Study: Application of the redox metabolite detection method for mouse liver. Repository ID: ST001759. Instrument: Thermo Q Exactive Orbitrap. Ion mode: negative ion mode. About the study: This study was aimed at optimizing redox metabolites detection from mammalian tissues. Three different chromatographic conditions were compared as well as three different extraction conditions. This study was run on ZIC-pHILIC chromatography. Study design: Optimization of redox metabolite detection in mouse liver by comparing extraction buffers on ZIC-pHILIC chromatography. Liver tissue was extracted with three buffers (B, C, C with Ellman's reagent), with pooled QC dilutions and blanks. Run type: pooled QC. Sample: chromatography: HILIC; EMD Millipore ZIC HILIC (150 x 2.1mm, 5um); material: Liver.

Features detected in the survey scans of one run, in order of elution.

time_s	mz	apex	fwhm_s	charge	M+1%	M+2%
838	220.936	3.0e4	24	-	-	-
840	140.978	1.2e5	117	-	-	-
840	116.929	5.8e4	71	-	-	-
840	294.135	2.8e4	38	-	-	-
842	115.077	3.3e5	27	-	-	-
846	154.947	1.6e5	8	-	-	-
846	173.958	6.9e4	89	-	-	-
846	235.122	5.9e4	120	-	-	-
846	285.038	3.9e4	19	-	-	-
846	357.027	2.8e4	18	-	-	-
847	313.186	8.8e4	17	1	16	-
848	162.961	1.1e5	12	-	-	-
848	391.003	4.0e4	19	-	-	-
849	351.010	4.9e4	18	-	-	-
851	185.091	5.5e4	25	-	-	-
851	219.067	3.8e4	19	-	-	-
854	235.954	3.0e4	6	-	-	-
855	257.982	2.8e5	3	-	-	-
855	364.992	8.2e4	3	-	-	-
855	416.948	7.6e4	3	-	-	-
855	259.985	6.9e4	3	-	-	-
855	152.989	6.8e4	6	-	-	-
855	96.978	6.4e4	11	-	-	-
855	260.993	5.8e4	3	-	-	-
855	123.902	5.0e4	99	-	-	-
855	426.937	2.9e4	4	-	-	-
855	229.987	2.9e4	3	-	-	-
861	121.030	3.0e5	26	-	-	-
861	93.019	3.1e4	20	-	-	-
861	162.958	3.0e4	8	-	-	-
863	115.004	2.2e5	8	-	-	-
863	257.982	2.1e5	4	1	11	27
863	458.903	1.3e5	5	-	-	-
863	96.970	1.2e5	122	-	-	-
863	295.885	1.2e5	5	-	-	-
863	503.055	1.1e5	4	1	19	-
863	297.883	1.0e5	5	-	-	-
863	364.991	9.6e4	4	-	-	-
863	152.989	5.9e4	6	-	-	-
863	460.901	5.6e4	5	-	-	-
863	171.007	4.3e4	6	-	-	-
863	346.056	4.3e4	5	-	-	-
863	416.948	4.1e4	5	-	-	-
863	260.993	3.5e4	5	-	-	-
864	351.058	7.4e4	3	-	-	-
864	286.061	7.2e4	3	-	-	-
864	286.920	4.4e4	5	-	-	-
864	195.051	1.3e5	8	-	-	-
864	133.014	5.2e4	6	-	-	-
864	304.061	4.9e4	3	-	-	-
864	159.066	3.1e4	62	-	-	-
866	149.097	4.1e4	188	-	-	-
866	238.889	3.7e4	3	-	-	-
867	115.076	3.3e5	30	-	-	-
867	162.961	1.2e5	30	-	-	-
867	170.028	4.3e4	273	-	-	-
867	166.041	3.2e4	299	-	-	-
870	101.061	1.5e5	8	-	-	-
870	96.977	5.9e4	11	-	-	-
872	169.992	3.0e5	6	-	-	-
872	124.007	2.8e5	6	-	-	-
872	503.055	2.5e5	3	-	-	-
872	115.004	2.4e5	6	-	-	-
872	195.051	2.3e5	6	-	-	-
872	364.991	2.2e5	3	-	-	-
872	570.999	2.2e5	3	-	-	-
872	152.989	1.8e5	6	-	-	-
872	286.060	1.6e5	3	-	-	-
872	260.992	1.4e5	3	-	-	-
872	304.061	1.0e5	3	-	-	-
872	458.903	1.0e5	5	-	-	-
872	351.057	1.0e5	3	-	-	-
872	346.056	8.8e4	3	-	-	-
872	340.125	8.0e4	3	-	-	-
872	276.987	7.8e4	3	-	-	-
872	133.014	7.6e4	6	-	-	-
872	426.938	7.0e4	3	-	-	-
872	416.947	6.6e4	3	-	-	-
872	460.900	6.5e4	4	-	-	-
872	275.013	6.4e4	5	-	-	-
872	321.985	5.3e4	2	-	-	-
872	362.994	5.2e4	3	-	-	-
872	286.920	4.0e4	5	-	-	-
872	332.063	3.6e4	5	-	-	-
872	127.004	2.8e4	12	-	-	-
878	96.977	6.5e4	6	-	-	-
879	411.964	3.0e4	18	-	-	-
881	394.852	4.1e4	21	-	-	-
882	138.942	3.1e4	12	-	-	-
882	141.019	3.1e4	21	-	-	-
885	173.104	6.0e4	21	-	-	-
885	183.113	3.9e4	21	-	-	-
887	410.960	1.9e5	19	-	-	-
888	135.971	4.0e5	6	1	3	-
888	146.966	5.8e4	32	-	-	-
888	221.182	3.4e4	18	-	-	-
890	121.030	2.8e5	17	-	-	-
890	156.943	2.7e5	412	-	-	-
890	313.931	4.6e4	4	-	-	-
891	162.961	1.4e5	11	-	-	-
